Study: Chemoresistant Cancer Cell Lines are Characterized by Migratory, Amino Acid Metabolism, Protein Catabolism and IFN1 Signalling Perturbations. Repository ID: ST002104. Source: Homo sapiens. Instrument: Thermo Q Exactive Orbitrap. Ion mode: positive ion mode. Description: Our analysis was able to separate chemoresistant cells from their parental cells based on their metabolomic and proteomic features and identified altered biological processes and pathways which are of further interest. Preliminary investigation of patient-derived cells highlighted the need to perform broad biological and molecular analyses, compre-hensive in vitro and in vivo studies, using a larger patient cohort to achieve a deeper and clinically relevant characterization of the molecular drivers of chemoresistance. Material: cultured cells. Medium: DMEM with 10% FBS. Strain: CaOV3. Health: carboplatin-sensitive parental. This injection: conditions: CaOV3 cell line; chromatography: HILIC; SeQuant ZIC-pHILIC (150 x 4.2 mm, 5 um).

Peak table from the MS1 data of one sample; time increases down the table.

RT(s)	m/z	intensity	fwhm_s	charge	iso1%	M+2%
560	398.876	3.2e6	12	-	-	-
560	485.811	2.3e6	12	-	-	-
560	309.944	1.9e6	15	-	-	-
560	202.999	1.1e6	8	-	-	-
561	227.083	2.0e6	5	-	-	-
561	86.071	1.6e6	13	-	-	-
561	144.998	1.6e6	17	-	-	-
561	377.979	1.3e6	10	-	-	-
562	486.293	6.1e6	9	1	29	-
562	114.097	5.4e6	15	-	-	-
562	144.962	2.0e6	15	-	-	-
562	144.994	1.8e6	14	-	-	-
563	339.141	4.7e6	10	-	-	-
563	158.118	4.0e6	15	-	-	-
563	233.927	1.0e6	9	-	-	-
564	429.196	2.2e6	13	-	-	-
564	218.018	1.7e6	13	-	-	-
565	411.173	1.8e6	9	-	-	-
566	226.082	4.3e6	10	-	-	-
566	114.049	2.9e6	4	-	-	-
566	224.128	2.4e6	75	-	-	-
566	279.145	1.7e6	12	-	-	-
567	179.090	1.8e6	16	-	-	-
567	174.113	1.7e6	14	-	-	-
567	117.066	1.5e6	8	-	-	-
567	166.028	1.4e6	5	-	-	-
567	246.124	1.3e6	14	-	-	-
567	194.085	1.0e6	10	-	-	-
567	298.115	4.0e6	11	-	-	-
567	505.243	2.6e6	14	-	-	-
567	145.004	1.5e6	15	-	-	-
567	181.053	1.1e6	10	-	-	-
567	168.032	9.8e5	13	-	-	-
568	144.066	6.8e6	16	-	-	-
568	609.284	6.6e6	12	-	-	-
568	174.022	4.0e6	12	-	-	-
568	527.225	3.1e6	13	-	-	-
568	335.106	2.7e6	14	-	-	-
568	158.081	2.3e6	9	-	-	-
568	309.144	1.3e6	6	-	-	-
568	397.104	1.2e6	7	-	-	-
568	100.040	1.2e6	9	-	-	-
569	786.598	3.1e6	16	1	43	-
569	121.966	3.0e6	138	-	-	-
569	180.102	2.9e6	10	-	-	-
569	166.143	2.7e6	4	-	-	-
569	205.064	2.1e6	12	-	-	-
569	383.181	1.8e6	11	-	-	-
569	144.973	1.4e6	14	-	-	-
569	459.233	1.4e6	7	-	-	-
569	170.092	1.2e6	11	-	-	-
569	340.281	1.1e6	6	-	-	-
570	760.583	4.4e6	20	1	57	-
570	191.085	2.9e6	11	-	-	-
570	301.172	1.3e6	6	-	-	-
570	258.134	1.1e6	12	-	-	-
571	144.970	2.0e6	14	-	-	-
571	208.064	2.0e6	15	-	-	-
571	192.069	1.7e6	11	-	-	-
571	610.286	1.6e6	12	-	-	-
571	176.092	1.1e6	10	-	-	-
572	481.213	1.1e6	15	-	-	-
572	456.126	1.1e6	7	-	-	-
573	219.098	6.4e6	38	-	-	-
573	332.111	3.5e6	16	1	32	-
573	156.077	1.6e6	12	-	-	-
573	166.126	1.3e6	5	-	-	-
574	392.173	1.8e6	12	-	-	-
574	759.570	1.6e6	12	-	-	-
574	113.035	1.4e6	8	-	-	-
574	214.100	1.4e6	12	-	-	-
576	165.008	2.2e6	5	-	-	-
577	522.147	1.9e6	18	-	-	-
577	733.556	1.3e6	15	-	-	-
578	687.221	1.6e6	10	-	-	-
578	701.491	1.4e6	12	-	-	-
579	685.225	1.8e6	15	-	-	-
579	92.058	1.6e6	24	-	-	-
580	190.086	5.9e6	19	-	-	-
580	144.081	4.8e6	18	-	-	-
580	520.148	4.3e6	13	1	47	-
580	167.172	3.6e6	5	-	-	-
580	165.012	3.5e6	4	-	-	-
580	414.061	3.4e6	15	-	-	-
580	255.019	3.4e6	14	-	-	-
581	104.062	2.5e6	20	-	-	-
581	562.155	1.8e6	8	-	-	-
582	262.165	3.5e6	29	-	-	-
582	148.076	2.4e6	13	-	-	-
582	538.313	2.2e6	27	-	-	-
582	102.046	1.1e6	11	-	-	-
583	313.114	1.9e6	38	-	-	-
584	165.007	3.0e6	12	-	-	-
584	119.073	2.0e6	20	-	-	-
585	129.105	3.8e6	15	-	-	-
585	167.175	3.0e6	6	-	-	-
585	561.160	1.6e6	10	-	-	-
586	120.096	6.8e6	14	-	-	-
586	271.033	3.2e6	15	-	-	-
586	104.058	3.1e6	15	-	-	-
